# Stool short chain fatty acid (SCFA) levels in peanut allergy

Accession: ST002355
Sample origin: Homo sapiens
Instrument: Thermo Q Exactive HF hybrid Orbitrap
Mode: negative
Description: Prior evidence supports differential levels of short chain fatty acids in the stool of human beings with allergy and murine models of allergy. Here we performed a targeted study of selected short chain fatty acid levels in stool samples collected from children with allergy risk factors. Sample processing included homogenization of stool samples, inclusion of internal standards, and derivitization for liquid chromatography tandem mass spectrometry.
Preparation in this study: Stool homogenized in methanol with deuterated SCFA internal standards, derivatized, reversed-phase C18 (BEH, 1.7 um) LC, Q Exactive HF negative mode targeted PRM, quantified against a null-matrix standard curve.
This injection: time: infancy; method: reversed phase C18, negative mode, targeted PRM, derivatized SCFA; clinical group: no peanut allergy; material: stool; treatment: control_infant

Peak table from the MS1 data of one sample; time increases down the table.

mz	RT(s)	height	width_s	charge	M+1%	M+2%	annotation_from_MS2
236.0944	576	5.7e4	22	-	-	-
150.0300	576	5.5e4	10	-	-	-
282.0999	576	5.3e4	7	-	-	-
427.1011	577	1.3e5	6	-	-	-
190.0384	578	5.5e4	36	-	-	-
223.1278	580	6.2e5	5	1	12	-
241.1294	580	3.3e5	5	1	15	-
225.1435	580	1.2e5	5	-	-	-
278.1002	580	9.7e4	4	-	-	-
337.1001	580	7.5e4	4	-	-	-
255.1178	580	5.5e4	2	-	-	-
452.0334	580	5.2e4	2	-	-	-
337.1534	580	5.6e4	7	-	-	-
324.1397	580	5.5e4	5	-	-	-
323.1555	580	1.3e5	5	1	32	-
184.9154	580	6.5e4	37	-	-	-
239.1227	581	6.8e7	5	1	11	-
236.1042	581	3.8e6	5	1	11	-	C11H14N3O3-
275.0999	581	2.6e6	4	1	12	35
240.1200	581	7.3e5	5	-	-	-
479.2535	581	4.4e5	3	1	24	-
307.1106	581	3.1e5	4	-	-	-
238.1163	581	2.8e5	5	-	-	-
302.1189	581	2.4e5	4	-	-	-
285.1286	581	2.4e5	4	1	19	-
203.9391	581	2.2e5	5	-	-	-
272.0809	581	1.1e5	4	-	-	-
277.0095	581	1.1e5	6	-	-	-
384.0458	581	1.0e5	3	-	-	-
353.1037	581	7.9e4	4	-	-	-
337.0907	581	7.8e4	5	-	-	-
271.1495	581	7.0e4	4	-	-	-
341.0482	581	6.0e4	3	-	-	-
310.9313	581	5.3e4	8	-	-	-
174.0299	581	6.7e4	3	-	-	-
233.0872	581	6.4e4	28	-	-	-
187.0733	582	1.3e5	4	-	-	-
166.0250	582	7.9e4	5	-	-	-
362.1488	582	5.3e4	11	-	-	-
170.0564	582	2.4e5	16	-	-	-
354.1324	582	5.8e4	25	-	-	-
231.0633	583	5.9e4	4	-	-	-
310.1167	583	5.7e4	8	-	-	-
165.0298	583	5.6e4	19	-	-	-
297.1531	585	9.9e4	60	-	-	-
170.0564	586	2.6e5	34	-	-	-
189.0412	586	1.6e5	36	-	-	-
187.0734	586	1.3e5	4	-	-	-
304.1166	586	7.4e4	11	-	-	-
174.0301	586	6.7e4	8	-	-	-
347.1377	586	6.0e4	7	-	-	-
245.0682	586	6.0e4	50	-	-	-
262.0847	586	6.0e4	5	-	-	-
254.0686	586	5.8e4	12	-	-	-
156.0769	586	5.5e4	2	-	-	-
346.1271	586	5.4e4	13	-	-	-
322.1424	586	5.4e4	8	-	-	-
251.0901	586	5.2e4	3	-	-	-
185.0576	586	6.1e4	29	-	-	-
254.0898	587	5.7e4	25	-	-	-
337.1535	587	5.6e4	11	-	-	-
367.1277	587	5.5e4	5	-	-	-
187.0734	588	1.2e5	4	-	-	-
198.0416	588	5.6e4	35	-	-	-
174.0495	588	5.5e4	7	-	-	-
309.0996	590	1.9e5	5	-	-	-
187.0733	592	1.0e5	2	-	-	-
170.0353	593	5.9e4	7	-	-	-
187.0734	593	1.4e5	8	-	-	-
174.0299	593	6.0e4	4	-	-	-
343.1274	593	5.6e4	14	-	-	-
469.2269	593	8.7e4	6	-	-	-
282.0999	593	6.4e4	37	-	-	-
293.1007	593	6.2e4	27	-	-	-
255.1102	593	5.3e4	13	-	-	-
177.0663	593	5.3e4	6	-	-	-
378.1437	593	5.2e4	15	-	-	-
202.0809	594	5.3e4	21	-	-	-
198.0516	595	5.8e4	19	-	-	-
362.1488	596	6.8e4	10	-	-	-
380.1593	597	5.7e4	6	-	-	-
174.0302	597	7.2e4	9	-	-	-
209.0829	597	5.5e4	4	-	-	-
229.0497	600	6.9e4	55	-	-	-
171.9800	600	6.8e4	4	-	-	-
270.0887	602	1.6e6	5	-	-	-
187.0733	602	1.3e5	4	-	-	-
160.0871	602	5.3e4	3	-	-	-
271.0920	603	2.3e5	4	-	-	-
203.9383	603	8.2e4	5	-	-	-
290.0899	604	6.6e4	5	-	-	-
233.1155	605	5.7e4	45	-	-	-
266.0796	605	5.8e4	18	-	-	-
187.0734	605	1.3e5	8	-	-	-
277.0095	607	5.7e4	33	-	-	-
336.1760	607	5.2e4	5	-	-	-
227.0574	609	5.9e4	16	-	-	-
318.1215	609	5.8e4	44	-	-	-
344.1479	609	5.6e4	13	-	-	-
343.1275	609	5.3e4	17	-	-	-
261.0742	609	5.9e4	7	-	-	-
305.1370	609	5.9e4	7	-	-	-
231.0632	609	5.5e4	11	-	-	-
356.1480	609	5.3e4	8	-	-	-
159.0402	609	5.3e4	40	-	-	-
269.0899	610	5.9e4	4	-	-	-
311.1013	610	5.4e4	17	-	-	-
185.0576	611	5.7e4	9	-	-	-
260.0903	612	5.9e4	26	-	-	-
259.0840	612	5.9e4	38	-	-	-
357.1433	612	5.4e4	8	-	-	-
187.0734	612	1.5e5	3	-	-	-
174.0302	612	7.3e4	13	-	-	-
163.0983	612	6.5e4	5	-	-	-
317.1006	612	5.7e4	44	-	-	-
268.1318	612	5.7e4	13	-	-	-
302.1373	612	5.5e4	26	-	-	-
203.9391	613	5.6e4	2	-	-	-
293.1007	614	5.8e4	4	-	-	-
187.0733	615	1.2e5	2	-	-	-
405.2650	616	2.3e5	5	1	27	-
210.0517	616	5.9e4	6	-	-	-
451.2707	617	3.0e5	5	1	25	-
264.9919	617	9.6e4	13	-	-	-
334.1172	617	5.4e4	4	-	-	-
317.1270	617	5.2e4	4	-	-	-
174.0300	617	6.1e4	2	-	-	-
185.0655	620	6.0e4	22	-	-	-
189.0412	621	1.7e5	5	-	-	-
156.0406	621	9.2e4	50	-	-	-
333.1320	621	7.1e4	12	-	-	-
246.0634	621	6.9e4	15	-	-	-
179.0456	621	6.2e4	22	-	-	-
354.1324	621	6.1e4	36	-	-	-
293.1007	621	6.0e4	17	-	-	-
363.1329	621	5.4e4	49	-	-	-
254.0687	621	5.3e4	7	-	-	-
198.0669	621	5.2e4	12	-	-	-
251.0688	621	7.5e4	14	-	-	-
378.1437	621	6.4e4	32	-	-	-
358.1274	621	6.3e4	13	-	-	-
321.1319	621	5.9e4	5	-	-	-
300.1105	621	5.7e4	37	-	-	-
317.1006	621	5.6e4	3	-	-	-
153.0490	621	5.6e4	18	-	-	-
392.1595	621	5.4e4	4	-	-	-
315.1327	621	5.4e4	9	-	-	-
163.0983	621	5.4e4	8	-	-	-
198.0516	621	5.3e4	19	-	-	-
189.0606	621	5.3e4	9	-	-	-
264.0741	621	5.3e4	32	-	-	-
305.1370	621	5.2e4	8	-	-	-
150.0300	621	5.2e4	11	-	-	-
187.0734	622	1.8e5	16	-	-	-
266.1050	622	7.5e4	40	-	-	-
174.0299	622	7.0e4	7	-	-	-
229.0498	622	6.7e4	42	-	-	-
170.0352	622	5.9e4	34	-	-	-
184.0278	622	5.7e4	15	-	-	-
367.1276	622	5.6e4	14	-	-	-
269.0898	622	5.6e4	11	-	-	-
203.1046	622	5.6e4	7	-	-	-
175.0507	622	5.4e4	7	-	-	-
356.1481	622	5.2e4	5	-	-	-
254.0899	622	5.6e4	25	-	-	-
163.0253	624	6.6e4	3	-	-	-
255.1103	624	6.3e4	4	-	-	-
180.0884	624	5.5e4	16	-	-	-
221.0871	624	5.4e4	3	-	-	-
218.9626	625	1.8e5	5	-	-	-
160.9753	625	5.4e4	6	-	-	-
216.9655	625	5.0e5	5	-	-	-
277.0949	626	6.5e4	57	-	-	-
182.0929	628	5.7e4	53	-	-	-
260.0902	628	5.7e4	13	-	-	-
201.0970	628	5.5e4	12	-	-	-
364.1281	628	5.3e4	7	-	-	-
268.1055	628	5.2e4	11	-	-	-
160.0872	630	6.7e4	20	-	-	-
262.0848	630	6.7e4	25	-	-	-
254.0686	630	6.2e4	9	-	-	-
305.1370	630	6.2e4	10	-	-	-
185.0659	630	5.6e4	5	-	-	-
256.1031	630	5.3e4	8	-	-	-
265.1058	630	5.2e4	64	-	-	-
189.0412	630	1.8e5	13	-	-	-
157.0610	630	1.5e5	53	-	-	-
202.0810	630	6.4e4	35	-	-	-
344.1479	630	6.1e4	7	-	-	-
180.0520	630	5.7e4	9	-	-	-
229.1205	631	6.5e4	21	-	-	-
163.0253	631	6.0e4	3	-	-	-
198.0669	631	5.9e4	8	-	-	-
349.1171	631	5.6e4	8	-	-	-
202.0387	631	5.6e4	19	-	-	-
360.1331	631	5.4e4	7	-	-	-
161.0654	631	5.2e4	14	-	-	-
263.1151	631	5.2e4	12	-	-	-
366.1435	631	7.1e4	73	-	-	-
317.1270	631	6.5e4	22	-	-	-
367.1276	631	5.9e4	11	-	-	-
251.0687	631	5.7e4	8	-	-	-
319.1064	631	5.7e4	29	-	-	-
214.0923	631	5.5e4	9	-	-	-
323.1012	631	5.4e4	3	-	-	-
307.1428	631	5.3e4	6	-	-	-
231.0632	632	6.8e4	4	-	-	-
163.0981	632	5.4e4	3	-	-	-
317.1006	632	5.4e4	17	-	-	-
161.0559	632	5.2e4	15	-	-	-
343.1274	632	6.4e4	9	-	-	-
266.0796	632	7.8e4	19	-	-	-
245.0682	632	5.6e4	9	-	-	-
310.1167	633	6.7e4	12	-	-	-
311.1013	633	6.3e4	7	-	-	-
341.1119	633	5.3e4	3	-	-	-
471.2426	633	3.1e5	5	1	25	-
159.0402	634	6.3e4	13	-	-	-
174.0299	635	6.6e4	4	-	-	-
300.1105	636	5.2e4	6	-	-	-
174.0296	638	5.4e4	4	-	-	-
174.0300	639	5.5e4	4	-	-	-
268.1056	643	5.7e4	20	-	-	-
174.0297	643	7.9e4	3	-	-	-
282.0998	643	7.7e4	15	-	-	-
290.0899	643	7.0e4	38	-	-	-
245.0682	643	6.0e4	12	-	-	-
159.0402	643	5.8e4	7	-	-	-
357.1431	643	5.6e4	6	-	-	-
360.1331	643	5.6e4	3	-	-	-
302.1260	643	5.4e4	5	-	-	-
255.1102	643	6.1e4	26	-	-	-
200.0825	643	6.0e4	25	-	-	-
318.1216	643	5.4e4	16	-	-	-
315.1326	643	5.3e4	10	-	-	-
242.0873	643	5.3e4	5	-	-	-
198.0669	644	6.6e4	21	-	-	-
311.1012	644	5.8e4	9	-	-	-
269.0899	645	5.4e4	14	-	-	-
259.0840	647	6.8e4	11	-	-	-
374.1486	647	6.2e4	3	-	-	-
180.0520	647	6.2e4	21	-	-	-
175.0811	647	6.0e4	4	-	-	-
329.1369	647	5.6e4	15	-	-	-
307.1426	647	5.3e4	4	-	-	-
187.0734	647	2.0e5	21	-	-	-
231.0632	647	6.5e4	2	-	-	-
367.1275	647	5.2e4	3	-	-	-
174.0301	648	9.1e4	7	-	-	-
304.1166	648	8.3e4	4	-	-	-
317.1006	648	7.6e4	8	-	-	-
304.1055	648	7.5e4	62	-	-	-
189.0606	648	7.4e4	15	-	-	-
216.0776	648	7.4e4	68	-	-	-
246.0633	648	7.4e4	29	-	-	-
380.1593	648	7.1e4	12	-	-	-
326.1010	648	7.0e4	6	-	-	-
300.1104	648	6.9e4	9	-	-	-
214.0923	648	6.9e4	18	-	-	-
244.1031	648	6.8e4	30	-	-	-
354.1324	648	6.6e4	12	-	-	-
260.0902	648	6.6e4	23	-	-	-
343.1275	648	6.5e4	12	-	-	-
263.1151	648	6.5e4	8	-	-	-
264.0741	648	6.4e4	7	-	-	-
252.0740	648	6.4e4	6	-	-	-
254.0686	648	6.3e4	20	-	-	-
354.1435	648	6.3e4	7	-	-	-
381.1433	648	6.2e4	7	-	-	-
344.1477	648	5.9e4	11	-	-	-
261.0742	648	5.6e4	11	-	-	-
332.1376	648	5.3e4	4	-	-	-
345.1321	648	5.2e4	9	-	-	-
315.1327	648	6.1e4	7	-	-	-
256.1032	649	5.6e4	10	-	-	-
165.0297	650	6.3e4	7	-	-	-
254.0899	650	5.8e4	9	-	-	-
321.1318	650	5.2e4	5	-	-	-
163.0253	651	5.7e4	4	-	-	-
199.0834	651	5.2e4	8	-	-	-
250.1197	654	4.1e5	5	1	15	-
174.0299	654	6.2e4	4	-	-	-
202.0387	654	5.2e4	4	-	-	-
174.0299	657	5.5e4	3	-	-	-
367.1276	657	5.5e4	8	-	-	-
